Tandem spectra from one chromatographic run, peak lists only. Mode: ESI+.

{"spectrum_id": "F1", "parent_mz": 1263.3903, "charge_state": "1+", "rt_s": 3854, "mz": [429.1264, 355.0544, 356.0448, 1189.2021, 503.1645, 1245.3501, 1186.4766, 1177.8009, 1204.7523, 651.3766, 1092.5616, 978.5154, 504.2751, 827.5800, 1200.4104, 280.9570, 282.0661, 1178.9996, 1054.9908, 1070.1458, 984.2260, 372.0053, 1227.8785, 1187.1714, 900.9264, 1205.4562, 769.6696, 794.7909, 454.1747, 430.4152, 673.5640, 267.0425, 1075.5532, 504.9377, 878.8180, 645.7374], "relInt": [100, 68, 52, 46, 45, 44, 33, 29, 29, 28, 26, 26, 25, 23, 22, 22, 22, 22, 21, 19, 14, 14, 13, 13, 12, 12, 12, 10, 9, 8, 8, 7, 7, 7, 6, 5]}

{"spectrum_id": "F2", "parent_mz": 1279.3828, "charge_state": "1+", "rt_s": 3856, "mz": [1023.7401, 479.3235, 1261.2977, 1027.5643, 835.7202, 783.6890, 1219.3182, 699.6321, 608.0793, 874.3768, 1261.9331, 637.7336, 565.1207, 432.4867, 943.4979, 1264.0017, 913.0516, 971.9701, 1138.8279, 582.2155, 571.6470, 1223.5118, 864.5637, 454.1957, 1236.2511, 1189.0857, 1192.0051, 656.4699, 935.9646, 1224.6038, 1031.5812, 738.6394, 503.5334, 644.4503, 895.5013], "relInt": [100, 89, 74, 71, 54, 53, 49, 48, 46, 42, 41, 39, 38, 37, 36, 36, 36, 35, 34, 33, 30, 30, 27, 25, 24, 23, 23, 22, 22, 18, 17, 12, 10, 10, 8]}

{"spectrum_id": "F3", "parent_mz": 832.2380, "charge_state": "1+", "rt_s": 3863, "mz": [355.0696, 299.0616, 221.0840, 281.0510, 149.0448, 285.0094, 359.0283, 415.0366, 225.0427, 239.0946, 341.0177, 344.9762, 400.9844, 167.0553, 184.0731, 266.9985, 418.9950, 429.0883, 326.9650, 147.0653, 207.0317, 295.1028], "relInt": [100, 44, 41, 34, 33, 27, 25, 22, 20, 19, 17, 11, 10, 7, 6, 5, 5, 5, 3, 3, 2, 2]}

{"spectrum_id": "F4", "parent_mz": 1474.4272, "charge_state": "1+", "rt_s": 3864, "mz": [873.5986, 875.6543, 599.4451, 601.6219, 874.5424, 600.6614, 1414.9341, 1419.4100, 1361.9366, 783.6813, 743.4030, 1417.8385, 1344.0979, 855.5748, 659.4117, 593.7711, 848.6747, 595.4917, 899.7540, 1360.6787, 1413.1506, 1456.3182], "relInt": [100, 88, 28, 21, 18, 17, 13, 11, 7, 7, 7, 6, 5, 5, 5, 4, 4, 3, 3, 3, 3, 2]}

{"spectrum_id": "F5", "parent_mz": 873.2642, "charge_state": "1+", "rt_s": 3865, "mz": [813.6903, 854.9523, 814.7814, 599.5981, 812.7317, 855.7876, 183.9888, 829.7274, 731.5858, 830.8505, 856.6517, 687.8820, 828.2233, 811.5911, 827.2946, 836.8558, 797.8191, 756.8232, 840.8761, 699.5366, 788.5582, 617.5547, 743.5436, 838.0135, 785.6779, 829.0370, 824.7963, 589.4344, 681.6598, 799.6055, 669.4545, 843.9680, 755.7731, 573.5745, 739.8802, 810.1044], "relInt": [100, 74, 53, 46, 36, 29, 28, 26, 16, 14, 13, 12, 11, 10, 10, 10, 9, 8, 8, 8, 7, 7, 7, 7, 7, 7, 6, 6, 6, 6, 6, 5, 5, 5, 5, 5]}

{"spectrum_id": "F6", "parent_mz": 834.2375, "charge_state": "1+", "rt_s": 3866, "mz": [355.0697, 357.0674, 221.0842, 149.0449, 299.0618, 356.0704, 281.0512, 285.0096, 184.0732, 225.0426, 359.0288, 239.0949, 301.0589, 300.0616, 417.0352, 415.0363, 283.0483, 341.0169, 361.0259, 282.0512, 167.0554, 223.0806, 222.0846, 360.0287, 344.9765, 343.0163, 286.0098, 416.0383, 287.0070, 402.9812, 240.0955, 151.0416, 400.9847, 241.0926, 650.5825, 266.9985], "relInt": [100, 63, 58, 55, 54, 47, 39, 30, 29, 28, 25, 23, 22, 19, 17, 16, 16, 14, 14, 14, 13, 13, 12, 12, 11, 11, 10, 10, 10, 7, 7, 7, 7, 6, 6, 6]}

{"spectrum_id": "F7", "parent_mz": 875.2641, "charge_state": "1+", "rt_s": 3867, "mz": [831.6954, 733.7142, 734.6920, 832.6952, 829.7977, 815.7753, 857.3503, 601.6550, 811.9193, 463.3578, 858.1774, 817.8191, 751.8094, 184.1379, 690.8547, 834.0288, 752.7312, 506.2288, 840.7764, 600.6206, 816.6001, 685.4911, 713.8948, 756.7292, 785.8035, 529.1915, 576.4785, 814.7887, 579.4339, 728.5760, 483.3702, 782.7588, 613.3292], "relInt": [100, 91, 70, 67, 10, 8, 7, 7, 5, 5, 4, 4, 4, 4, 4, 4, 3, 3, 3, 3, 3, 3, 3, 3, 3, 2, 2, 2, 2, 2, 2, 2, 2]}

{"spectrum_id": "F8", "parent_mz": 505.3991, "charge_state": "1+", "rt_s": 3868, "mz": [487.5746, 283.1122, 281.1133, 460.3968, 417.1806, 282.1502, 488.5850, 445.3888, 343.1109, 447.4950, 284.0779, 391.2950, 403.3658, 341.0981, 421.4359, 489.3577, 449.3771, 497.0144, 221.1451, 495.9797, 418.1017, 431.3818, 137.0401, 461.3253, 469.4616, 193.1736, 415.1322, 435.0497, 462.1700, 299.1662, 448.3596, 475.3461, 473.5466, 365.3494, 267.2899, 426.2034], "relInt": [100, 52, 36, 34, 30, 25, 17, 17, 13, 9, 8, 7, 7, 6, 6, 6, 6, 6, 5, 5, 5, 5, 5, 5, 4, 4, 4, 4, 4, 4, 4, 4, 4, 3, 3, 3]}

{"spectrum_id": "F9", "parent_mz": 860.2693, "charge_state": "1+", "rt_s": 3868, "mz": [801.6760, 841.8477, 675.6182, 674.5750, 772.5128, 773.6565, 800.7271, 842.9163, 816.8583, 799.7938, 355.0843, 653.6401, 207.9714, 823.7976, 719.4930, 603.6157, 677.6860, 761.7419, 652.7076, 843.7750, 817.8018, 474.5233, 814.0010, 673.6044, 283.0829, 804.4545, 184.1129, 815.4279, 478.5433, 730.4818, 803.3811, 676.6451, 475.5059, 576.4973, 718.0171, 686.0579], "relInt": [100, 63, 61, 51, 50, 42, 37, 35, 19, 17, 17, 13, 12, 12, 12, 10, 10, 9, 8, 8, 7, 7, 7, 7, 7, 7, 7, 6, 6, 6, 5, 5, 5, 5, 5, 5]}

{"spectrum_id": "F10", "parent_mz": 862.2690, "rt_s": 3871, "mz": [802.6089, 803.6766, 775.5654, 677.6429, 845.0004, 844.1108, 816.7777, 817.7780, 678.7439, 589.5699, 563.5392, 679.7570, 804.5778, 780.8496, 773.6796, 207.9964, 561.6904, 676.6979, 799.8042, 763.5887, 604.5845, 764.7445, 827.8984, 590.6648, 655.6814, 745.7904, 605.6129, 721.7179, 523.9371, 503.3031, 806.8740, 356.2086, 577.8282, 805.6205, 355.1219, 732.5073], "relInt": [100, 99, 35, 24, 19, 15, 15, 12, 11, 10, 10, 8, 8, 7, 6, 6, 6, 6, 6, 6, 6, 5, 5, 5, 5, 5, 4, 4, 4, 4, 4, 4, 4, 4, 3, 3]}

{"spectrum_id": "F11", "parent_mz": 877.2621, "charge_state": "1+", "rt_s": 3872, "mz": [735.7676, 736.6500, 859.6786, 833.7676, 834.6512, 813.8265, 858.7703, 184.0392, 818.6952, 832.8073, 816.6995, 795.8824, 577.4802, 709.5962, 832.1006, 547.5108, 817.8091, 841.7013, 595.4919, 733.7434, 603.5907, 602.5540, 616.8199, 604.4507, 800.6492, 753.9342, 771.8271, 830.8352, 842.8846, 693.7377, 791.3376, 737.5366, 860.6448, 623.6255, 549.4845, 639.5959], "relInt": [100, 97, 40, 31, 23, 22, 19, 16, 14, 14, 10, 10, 9, 9, 9, 8, 8, 8, 8, 7, 7, 6, 6, 6, 6, 5, 5, 5, 5, 5, 4, 4, 4, 4, 4, 4]}

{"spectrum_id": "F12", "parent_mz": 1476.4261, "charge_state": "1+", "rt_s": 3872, "mz": [874.6409, 876.6866, 873.7371, 875.6383, 601.5571, 899.6110, 602.7175, 1332.3590, 859.6957, 903.8936, 1416.2983, 905.2346, 856.4749, 900.5365, 902.8241, 878.7711, 1432.5737, 1090.0928], "relInt": [100, 61, 54, 53, 43, 26, 21, 19, 19, 19, 18, 11, 11, 11, 8, 6, 5, 4]}

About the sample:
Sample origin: Mus musculus
Mass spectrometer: LTQ Orbitrap Velos Pro
Time: 1 days
Material: lung
Method: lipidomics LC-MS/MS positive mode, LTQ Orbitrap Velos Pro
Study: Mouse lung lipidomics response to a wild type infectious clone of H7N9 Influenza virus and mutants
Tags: omics, lipidomics, H7N9
Accession: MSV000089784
